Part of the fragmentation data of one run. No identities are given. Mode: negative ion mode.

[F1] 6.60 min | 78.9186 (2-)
#mass;abundance %
78.9186;100

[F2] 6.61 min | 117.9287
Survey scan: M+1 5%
#mass;abundance %
117.9288;100
100.9259;12

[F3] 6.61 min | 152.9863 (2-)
#mass;abundance %
120.9602;100
152.9865;80
79.9571;37
76.9700;14

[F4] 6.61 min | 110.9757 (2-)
#mass;abundance %
110.9758;100
79.9571;8
95.9521;2
91.6333;1
101.1587;1
52.9991;1
59.1227;1
120.7207;1
93.5167;1
73.8530;1
78.7053;1
70.2411;1

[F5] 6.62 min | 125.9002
#mass;abundance %
125.8999;100
86.9317;1

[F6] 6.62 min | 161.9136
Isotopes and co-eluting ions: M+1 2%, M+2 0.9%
#mass;abundance %
115.9208;100
161.9137;33

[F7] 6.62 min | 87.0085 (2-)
#mass;abundance %
87.0086;100
91.6330;21
101.3557;20
95.1656;19
66.8565;18
74.0291;17
69.6020;17
97.0878;17
60.8448;17
53.9674;16
59.0095;16
60.2911;16
62.4930;16
60.1859;15

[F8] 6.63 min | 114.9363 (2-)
#mass;abundance %
114.9367;100
71.0498;17
97.9313;5
97.0295;3
71.0135;2

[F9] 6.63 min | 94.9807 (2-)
#mass;abundance %
94.9808;100
79.9571;25
76.9696;1
66.6076;1
54.9980;1
51.8863;1
85.4795;1
77.7640;1
64.9073;1
53.6632;1
54.7003;1

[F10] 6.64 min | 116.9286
#mass;abundance %
116.9286;100
99.9258;10

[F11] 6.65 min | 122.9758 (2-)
#mass;abundance %
122.9759;100
79.9571;54
94.9808;50
64.9698;2
59.0133;1

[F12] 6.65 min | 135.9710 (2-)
#mass;abundance %
135.9711;100
109.9420;12
80.9649;5
105.9605;3
82.9608;1

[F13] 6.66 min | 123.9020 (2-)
#mass;abundance %
123.9021;100
79.9571;5
94.9807;2
95.9841;2
95.9802;1
80.9565;1
103.1894;1
91.6337;1
95.2859;1

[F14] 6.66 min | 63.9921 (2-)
#mass;abundance %
63.9921;100
63.9620;1

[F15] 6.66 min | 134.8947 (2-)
#mass;abundance %
134.8947;100
110.5196;2
91.6327;1
80.9650;1
66.6240;1
75.2466;1
110.3855;1
52.8262;1
71.0060;1
74.8582;1
66.8049;1
56.8412;1
57.1450;1

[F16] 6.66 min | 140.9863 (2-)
#mass;abundance %
140.9865;100
59.0133;56
122.9760;33
96.9600;21
79.9570;3
158.2739;2
94.9807;2
142.9935;2
115.7603;2
122.8833;2
120.7482;1
111.2790;1
52.7974;1
65.5254;1

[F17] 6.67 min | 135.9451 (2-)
#mass;abundance %
135.9452;100
109.9421;89
80.9649;42
105.9604;20
91.6324;6
79.9571;6

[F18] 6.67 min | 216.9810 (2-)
#mass;abundance %
137.0245;100
93.0345;15
216.9814;12
199.8516;8
96.9601;4
78.9185;2
193.6991;2
223.8391;2
157.6544;2
158.7568;2

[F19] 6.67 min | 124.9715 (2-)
#mass;abundance %
124.9716;100
81.9529;47
96.9766;44
96.9931;21
81.9614;6
94.9809;4
79.9572;3
81.1697;2
142.8380;2
121.2368;2
52.1706;2
64.3730;2
73.4266;2
52.0690;2

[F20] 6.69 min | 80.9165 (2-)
#mass;abundance %
80.9166;100

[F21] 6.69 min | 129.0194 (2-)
#mass;abundance %
85.0293;100
129.0195;11

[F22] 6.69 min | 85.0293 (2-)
#mass;abundance %
85.0293;100
60.9201;2
62.9113;2
101.5652;2
97.3053;2
78.3996;2
75.4924;2
72.5730;2

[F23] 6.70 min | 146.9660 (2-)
#mass;abundance %
61.9879;100

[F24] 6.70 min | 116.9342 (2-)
#mass;abundance %
99.9258;100

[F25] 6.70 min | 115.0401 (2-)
#mass;abundance %
71.0499;100
115.0401;64
97.9314;33
97.0294;12
71.0134;12
91.6323;5

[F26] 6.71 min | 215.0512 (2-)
#mass;abundance %
215.0515;100
161.4798;1
132.8169;1
180.6964;1
185.1756;1
204.1146;1
135.3926;1
51.3335;1
71.0760;1
68.3114;1
96.7647;1
67.4480;1
69.1798;1
62.8065;1

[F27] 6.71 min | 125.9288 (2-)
#mass;abundance %
125.9289;100
91.6337;3
62.0364;2
89.5973;2
128.8744;2
110.6970;2
111.1473;2
60.6232;1
59.3121;1
93.0948;1
50.9860;1

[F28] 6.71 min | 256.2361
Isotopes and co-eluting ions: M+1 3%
#mass;abundance %
256.2364;100
219.9955;2
194.9679;2
126.1597;2
183.2064;2
249.7818;2
51.0213;1
73.9304;1

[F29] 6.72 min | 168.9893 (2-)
#mass;abundance %
168.9896;100
125.0972;10
134.8652;10
135.2258;9
88.0635;8
162.6960;7
94.0527;7
103.8225;7
78.9151;6
53.6055;6
91.6322;6
138.6259;6
79.8038;6
73.8046;6

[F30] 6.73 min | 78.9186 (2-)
#mass;abundance %
78.9186;100

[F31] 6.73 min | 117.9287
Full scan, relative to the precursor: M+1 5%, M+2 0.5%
#mass;abundance %
117.9288;100
100.9259;11

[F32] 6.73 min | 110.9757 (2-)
#mass;abundance %
110.9758;100
79.9570;9
95.9523;2
95.9344;1
120.8537;1
80.9647;1
83.6186;1
117.9963;1
114.5811;1
69.4970;1
117.7403;1

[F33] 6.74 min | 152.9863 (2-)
#mass;abundance %
120.9602;100
152.9865;78
79.9571;28
76.9699;9

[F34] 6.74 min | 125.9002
#mass;abundance %
125.8999;100
73.9654;1

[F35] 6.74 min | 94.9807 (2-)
#mass;abundance %
94.9808;100
79.9571;31
76.9697;2
91.6341;1
99.3074;1
91.6317;1
73.9784;1
103.3278;1
81.9091;1
80.9664;1
73.2654;1
54.1991;1
60.2898;1
64.2659;1

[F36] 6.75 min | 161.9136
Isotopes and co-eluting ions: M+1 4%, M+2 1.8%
#mass;abundance %
115.9208;100
161.9138;38

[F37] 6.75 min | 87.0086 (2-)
#mass;abundance %
87.0087;100
91.6319;42
100.0535;39
103.7599;37
77.4067;36
93.6778;33
65.3585;33
58.8971;32
89.6797;32
56.3904;30
88.6608;29
50.9127;28

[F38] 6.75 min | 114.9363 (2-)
#mass;abundance %
114.9367;100
71.0498;11
97.9313;4
71.0134;2
97.0296;1

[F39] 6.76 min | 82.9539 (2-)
#mass;abundance %
82.9539;100
66.9588;3
97.5420;1
60.6379;1
75.3671;1
54.1829;1
51.2633;1
55.6849;1
58.5771;1
63.0010;1
62.9496;1
52.1470;1
50.2196;1

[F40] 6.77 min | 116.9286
#mass;abundance %
116.9286;100
99.9258;11

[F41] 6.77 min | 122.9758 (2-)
#mass;abundance %
122.9759;100
79.9571;57
94.9808;50
64.9698;2

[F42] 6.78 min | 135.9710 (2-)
#mass;abundance %
135.9711;100
109.9421;10
80.9650;6
105.9605;1

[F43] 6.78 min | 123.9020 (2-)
#mass;abundance %
123.9021;100
79.9571;6
95.9842;2
94.9808;2
80.9565;2
95.9802;1
135.8987;1
89.8707;1

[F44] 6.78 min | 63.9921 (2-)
#mass;abundance %
63.9921;100
63.9620;1

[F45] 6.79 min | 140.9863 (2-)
#mass;abundance %
140.9865;100
59.0133;26
96.9601;21
122.9758;20
94.9808;3
79.9571;2
91.6321;1
121.6412;1
68.9977;1
158.4574;1
120.5678;1
97.3374;1
74.0061;1
110.0300;1

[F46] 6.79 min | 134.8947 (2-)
#mass;abundance %
134.8947;100
130.6241;1
147.7206;1
115.2950;1
73.2803;1
52.9512;1
56.5965;1
52.1389;1

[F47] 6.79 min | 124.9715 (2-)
#mass;abundance %
124.9716;100
96.9766;52
81.9530;46
96.9932;25
79.9570;4
91.6326;3
86.5058;2
80.4625;2
72.9139;2
70.2358;2
117.6586;2
75.3190;2
64.6538;2
86.1477;2

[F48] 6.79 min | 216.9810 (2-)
#mass;abundance %
137.0245;100
216.9814;11
199.8513;10
93.0345;9
96.9601;4
172.9913;3
116.9290;2
131.0355;2

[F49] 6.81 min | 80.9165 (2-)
#mass;abundance %
80.9166;100

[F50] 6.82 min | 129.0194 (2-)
#mass;abundance %
85.0293;100
129.0196;10

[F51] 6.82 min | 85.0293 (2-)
#mass;abundance %
85.0293;100
80.1368;3
74.1596;2
79.8355;2
79.2015;2
59.2468;2
53.0297;2
57.3745;2
96.3192;2
65.1987;2
83.3989;2
55.4514;2
64.6185;2
76.3567;2

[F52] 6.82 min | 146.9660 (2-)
#mass;abundance %
61.9879;100

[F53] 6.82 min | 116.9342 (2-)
#mass;abundance %
99.9258;100

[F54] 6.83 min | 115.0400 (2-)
#mass;abundance %
71.0498;100
115.0402;72
97.9313;55
71.0134;19
97.0295;15
91.6326;7

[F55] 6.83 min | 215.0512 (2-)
#mass;abundance %
215.0515;100
225.2790;1
225.3216;1
173.1320;1
180.7795;1
222.3528;1
85.2954;1
147.6906;1
132.1796;1
142.9895;1
159.7442;1
167.4834;1
117.3660;1
112.3884;1

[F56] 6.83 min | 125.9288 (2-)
#mass;abundance %
125.9289;100
91.6326;4
97.1603;2
103.7130;2
65.8267;2
77.0502;2
95.6784;2
82.6762;2
64.4192;2
90.3277;2
79.2414;2
111.8905;2
50.8442;2

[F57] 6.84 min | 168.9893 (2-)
#mass;abundance %
168.9895;100
124.0843;10
141.0956;10
128.4095;10
138.2831;10
181.6564;10
125.0974;10
136.7233;9
80.9165;9
109.5408;9
134.3331;9
162.4032;9
76.0453;9
132.3370;8

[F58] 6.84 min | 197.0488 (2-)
#mass;abundance %
197.0491;100
94.9807;10
79.9571;4
115.0402;2
111.3677;2
140.4777;2
91.6335;2
155.0809;2
122.7510;2
90.4812;2
115.2716;2
56.4862;1
50.2781;1

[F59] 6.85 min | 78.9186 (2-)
#mass;abundance %
78.9186;100

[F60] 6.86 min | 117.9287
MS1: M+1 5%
#mass;abundance %
117.9288;100
100.9259;9

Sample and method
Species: Mus musculus
Instrument: Thermo Exactive Plus Orbitrap
Preparation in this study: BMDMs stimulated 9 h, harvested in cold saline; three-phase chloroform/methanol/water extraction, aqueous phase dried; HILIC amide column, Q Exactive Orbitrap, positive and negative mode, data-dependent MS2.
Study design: Mouse bone marrow-derived macrophages were stimulated with LPS, cystine starvation, or both to study a lytic cell death driven by innate immune signaling and metabolic disruption. Polar metabolites were profiled by untargeted HILIC LC-MS in positive and negative modes.
Sample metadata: genotype: wild type; treatment: medium control (no LPS, complete medium); method: HILIC, negative mode; time: 9 h; material: bone marrow-derived macrophages
Dataset: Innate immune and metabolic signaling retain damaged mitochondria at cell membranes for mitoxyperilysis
